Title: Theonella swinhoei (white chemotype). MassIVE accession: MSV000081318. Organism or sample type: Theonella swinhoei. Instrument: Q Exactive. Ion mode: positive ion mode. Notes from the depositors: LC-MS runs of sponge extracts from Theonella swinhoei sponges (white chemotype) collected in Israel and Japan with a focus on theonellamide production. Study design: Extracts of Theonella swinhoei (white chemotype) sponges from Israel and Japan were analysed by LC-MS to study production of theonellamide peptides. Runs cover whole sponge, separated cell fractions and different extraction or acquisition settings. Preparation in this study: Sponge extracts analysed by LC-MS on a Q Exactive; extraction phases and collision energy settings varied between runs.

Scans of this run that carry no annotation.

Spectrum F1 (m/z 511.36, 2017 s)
tall, over 50%: m/z 255.232
medium, 15 to 50%: m/z 184.073,256.235
short, up to 15%: m/z 117.091,125.000,133.086,185.077,257.238,492.345

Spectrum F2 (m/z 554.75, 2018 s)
tall, over 50%: m/z 255.232
medium, 15 to 50%: m/z 256.235
short, up to 15%: m/z 133.086,171.138,223.064,225.043,285.010,299.062,355.070,356.071

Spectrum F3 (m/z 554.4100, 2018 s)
tall, over 50%: m/z 255.232
medium, 15 to 50%: m/z 256.235
short, up to 15%: m/z 133.086,171.138,223.064,225.043,285.010,299.062,355.070,356.070

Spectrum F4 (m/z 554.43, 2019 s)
tall, over 50%: m/z 255.232
medium, 15 to 50%: m/z 256.235
short, up to 15%: m/z 117.091,171.138,223.064,225.043,285.009,299.062,355.070,356.071

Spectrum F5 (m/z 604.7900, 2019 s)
tall, over 50%: m/z 175.133
medium, 15 to 50%: m/z 133.086,157.122,233.175,307.263,362.141
short, up to 15%: m/z 179.064,264.067,299.061,309.278

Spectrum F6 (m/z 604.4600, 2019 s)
tall, over 50%: m/z 175.133
medium, 15 to 50%: m/z 133.086,157.122,179.064,233.174,299.061,304.096,307.264,362.140
short, up to 15%: m/z 309.279

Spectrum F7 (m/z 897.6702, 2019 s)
tall, over 50%: m/z 157.122,175.133
medium, 15 to 50%: m/z 133.086,173.060,233.175,299.062,748.630
short, up to 15%: m/z 159.138,177.112,792.650

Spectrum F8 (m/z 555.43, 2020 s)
tall, over 50%: m/z 255.232
medium, 15 to 50%: m/z 256.235,355.070
short, up to 15%: m/z 117.091,223.064,225.043,285.009,299.062,356.070,357.068

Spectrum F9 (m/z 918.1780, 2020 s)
tall, over 50%: m/z 133.086,157.122,175.133
medium, 15 to 50%: m/z 173.060,175.076,233.175,299.062
short, up to 15%: m/z 159.138,167.070,307.264

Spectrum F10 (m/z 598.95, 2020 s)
tall, over 50%: m/z 175.133,255.232
medium, 15 to 50%: m/z 157.122,233.175,256.235
short, up to 15%: m/z 133.086,159.138,176.136,291.217,505.334

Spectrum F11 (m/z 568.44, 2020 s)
tall, over 50%: m/z 255.232
medium, 15 to 50%: m/z 227.201,256.235
short, up to 15%: m/z 133.086,157.122,175.133,228.204,233.175,299.062,425.827

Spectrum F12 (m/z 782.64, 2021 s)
tall, over 50%: m/z 764.625,782.635
medium, 15 to 50%: m/z 199.169,492.390,544.494,588.521,632.546,676.572,720.599,765.628

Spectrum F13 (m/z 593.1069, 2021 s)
tall, over 50%: m/z 175.133
medium, 15 to 50%: m/z 157.122,233.174,255.232,285.010,473.180
short, up to 15%: m/z 133.086,159.138,176.136,299.062

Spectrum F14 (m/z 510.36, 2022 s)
tall, over 50%: m/z 255.232
medium, 15 to 50%: m/z 256.235
short, up to 15%: m/z 133.086,184.073,257.238

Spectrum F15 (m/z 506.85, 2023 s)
tall, over 50%: m/z 184.073
medium, 15 to 50%: m/z 105.070,125.000,171.138,255.232
short, up to 15%: m/z 117.091,133.086,169.026,325.274,490.328

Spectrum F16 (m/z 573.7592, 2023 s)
tall, over 50%: m/z 175.133
medium, 15 to 50%: m/z 133.086,157.122,227.200,233.175,299.061,309.278,431.154
short, up to 15%: m/z 254.096,291.123

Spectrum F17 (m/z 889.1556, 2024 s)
tall, over 50%: m/z 157.122,175.133
medium, 15 to 50%: m/z 133.086,171.138,199.169,233.175
short, up to 15%: m/z 159.138,173.060,176.137,299.059

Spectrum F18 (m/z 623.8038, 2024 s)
tall, over 50%: m/z 175.133,255.232
medium, 15 to 50%: m/z 133.086,157.122,233.175,264.065,281.247,299.062,307.263,362.139

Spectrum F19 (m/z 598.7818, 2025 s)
tall, over 50%: m/z 175.133,255.232
medium, 15 to 50%: m/z 157.122,233.175,256.235
short, up to 15%: m/z 133.086,159.138,227.200,299.061,309.227

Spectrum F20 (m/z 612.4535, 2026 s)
tall, over 50%: m/z 175.133,255.232
medium, 15 to 50%: m/z 157.122,227.201,233.174,256.235
short, up to 15%: m/z 133.086,176.136,269.246,299.061

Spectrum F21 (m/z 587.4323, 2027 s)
tall, over 50%: m/z 157.122,175.133,227.200
medium, 15 to 50%: m/z 133.086,228.204,233.175,307.262
short, up to 15%: m/z 173.061,176.136,248.951

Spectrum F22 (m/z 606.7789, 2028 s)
tall, over 50%: m/z 157.122,175.133
medium, 15 to 50%: m/z 133.086,233.175,307.261
short, up to 15%: m/z 159.137,169.026,176.136,299.062,362.140

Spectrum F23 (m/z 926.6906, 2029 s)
tall, over 50%: m/z 133.086,157.122,175.133
medium, 15 to 50%: m/z 149.023,169.026,173.060,233.175,299.061
short, up to 15%: m/z 175.075,177.113

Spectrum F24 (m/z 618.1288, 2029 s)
tall, over 50%: m/z 175.133
medium, 15 to 50%: m/z 157.122,233.175,239.106
short, up to 15%: m/z 133.086,176.136,251.186,299.062,447.293,505.333

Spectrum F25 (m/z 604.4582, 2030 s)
tall, over 50%: m/z 175.133
medium, 15 to 50%: m/z 133.086,157.123,233.175,307.263
short, up to 15%: m/z 179.064,251.186,299.061,362.138,588.520

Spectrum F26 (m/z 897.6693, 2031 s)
tall, over 50%: m/z 133.086,157.122,175.133,299.062,704.605,748.630
medium, 15 to 50%: m/z 173.060,660.577,792.655,880.704

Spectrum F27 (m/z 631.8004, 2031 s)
tall, over 50%: m/z 133.086,175.133,227.200,228.204,299.061
medium, 15 to 50%: m/z 157.122,233.174,300.062,307.263,362.139

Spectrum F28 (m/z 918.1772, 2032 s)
tall, over 50%: m/z 175.133
medium, 15 to 50%: m/z 133.086,157.122,173.060,233.175
short, up to 15%: m/z 159.138,176.136,291.215,299.061,307.263

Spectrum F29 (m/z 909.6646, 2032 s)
tall, over 50%: m/z 157.122,175.133
medium, 15 to 50%: m/z 133.086,299.060
short, up to 15%: m/z 159.138,173.060,176.136,233.174,434.096,704.117

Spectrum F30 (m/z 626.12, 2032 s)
tall, over 50%: m/z 227.201
medium, 15 to 50%: m/z 175.133,255.232
short, up to 15%: m/z 133.086,157.123,233.175,281.247,299.062,325.235,362.139
